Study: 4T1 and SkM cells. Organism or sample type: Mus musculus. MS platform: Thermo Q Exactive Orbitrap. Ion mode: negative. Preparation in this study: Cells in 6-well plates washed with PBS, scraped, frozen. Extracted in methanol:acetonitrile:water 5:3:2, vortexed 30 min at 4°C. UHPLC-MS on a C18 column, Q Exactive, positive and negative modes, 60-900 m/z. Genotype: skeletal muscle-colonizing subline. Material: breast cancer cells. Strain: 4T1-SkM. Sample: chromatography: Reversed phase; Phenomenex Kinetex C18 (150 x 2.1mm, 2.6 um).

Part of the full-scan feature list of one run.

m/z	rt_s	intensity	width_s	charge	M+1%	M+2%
199.892	57	7.1e4	19	-	-	-
318.512	57	1.3e4	11	-	-	-
162.841	57	5.2e3	3	-	-	-
90.008	57	3.8e3	6	-	-	-
154.904	58	3.7e4	26	-	-	-
132.945	58	2.9e4	6	-	-	-
258.146	58	2.9e4	2	-	-	-
200.890	58	1.8e4	18	-	-	-
159.065	58	1.7e4	2	-	-	-
213.908	58	1.5e4	23	-	-	-
157.871	58	1.1e4	17	-	-	-
125.023	58	5.4e3	4	-	-	-
273.002	58	4.6e3	6	-	-	-
145.049	58	5.9e4	2	-	-	-
426.022	58	5.4e4	13	-	-	-
338.989	58	5.0e4	14	-	-	-
176.935	58	2.0e4	22	-	-	-
222.961	58	1.2e4	12	-	-	-
206.967	58	1.1e4	12	-	-	-
157.050	58	1.1e4	3	-	-	-
107.925	58	1.0e4	55	-	-	-
382.550	59	3.4e4	5	2	27	-
156.899	59	1.6e4	21	-	-	-
166.974	59	1.0e4	9	-	-	-
150.939	59	5.1e3	14	-	-	-
138.018	59	4.5e3	16	-	-	-
205.072	59	4.0e3	3	-	-	-
365.050	59	8.3e4	2	-	-	-
135.030	59	7.8e4	2	-	-	-
325.032	59	4.5e4	2	-	-	-
416.002	59	3.0e4	2	-	-	-
346.056	59	2.6e4	2	-	-	-
168.990	59	1.9e4	15	-	-	-
73.028	60	3.4e4	49	-	-	-
231.135	60	7.8e4	3	-	-	-
350.072	60	4.8e4	2	-	-	-
191.056	60	8.6e3	8	-	-	-
269.112	60	8.3e3	2	-	-	-
278.115	62	4.7e4	2	-	-	-
311.897	62	7.7e3	16	-	-	-
144.040	62	5.4e3	41	-	-	-
275.017	62	5.0e3	10	-	-	-
190.949	62	3.2e3	4	-	-	-
184.985	62	5.2e4	25	-	-	-
255.096	62	3.4e4	2	-	-	-
163.839	62	2.7e4	12	-	-	-
165.836	62	2.6e4	11	-	-	-
158.081	62	2.2e4	2	-	-	-
196.894	62	1.8e4	39	-	-	-
267.146	62	1.5e4	2	-	-	-
442.017	62	8.2e3	12	-	-	-
129.870	62	7.9e3	5	-	-	-
167.833	62	7.7e3	12	-	-	-
427.025	62	7.1e3	10	-	-	-
80.024	62	7.1e3	48	-	-	-
136.916	62	5.9e3	2	-	-	-
292.130	63	6.9e4	2	-	-	-
165.018	63	6.8e4	2	-	-	-
292.167	63	4.4e4	3	-	-	-
175.958	63	4.3e3	3	-	-	-
287.840	63	3.9e3	5	-	-	-
167.045	63	3.9e3	10	-	-	-
92.973	63	3.7e3	4	-	-	-
151.061	63	6.2e3	33	-	-	-
145.051	63	5.9e3	3	-	-	-
134.046	64	7.5e4	3	-	-	-
132.945	64	2.4e4	4	-	-	-
279.135	64	2.0e4	4	-	-	-
168.066	64	1.3e4	4	-	-	-
130.058	64	1.0e4	5	-	-	-
126.055	64	8.6e3	16	-	-	-
197.903	64	3.9e3	4	-	-	-
265.119	64	7.7e4	3	-	-	-
85.028	64	3.1e4	4	-	-	-
159.065	64	2.5e4	2	-	-	-
92.928	64	1.4e4	23	-	-	-
162.930	64	9.4e3	23	-	-	-
120.019	64	6.7e3	48	-	-	-
130.956	64	6.5e3	19	-	-	-
112.014	64	6.4e3	48	-	-	-
91.029	65	7.0e4	19	-	-	-
383.114	65	3.3e4	2	-	-	-
94.040	65	7.6e3	35	-	-	-
125.023	65	3.5e3	5	-	-	-
147.066	65	3.5e3	5	-	-	-
181.072	65	4.7e3	5	-	-	-
139.014	65	4.1e3	12	-	-	-
168.077	65	4.0e3	13	-	-	-
105.959	65	3.8e3	4	-	-	-
171.065	66	2.3e4	3	-	-	-
227.140	66	1.2e4	3	-	-	-
220.965	66	3.7e3	7	-	-	-
180.033	66	7.5e3	5	-	-	-
139.050	67	1.9e4	50	-	-	-
156.894	67	1.2e4	34	-	-	-
161.893	67	9.5e3	30	-	-	-
116.948	67	3.8e3	3	-	-	-
152.977	68	2.4e4	39	-	-	-
150.933	68	4.2e3	5	-	-	-
312.865	68	3.8e3	5	-	-	-
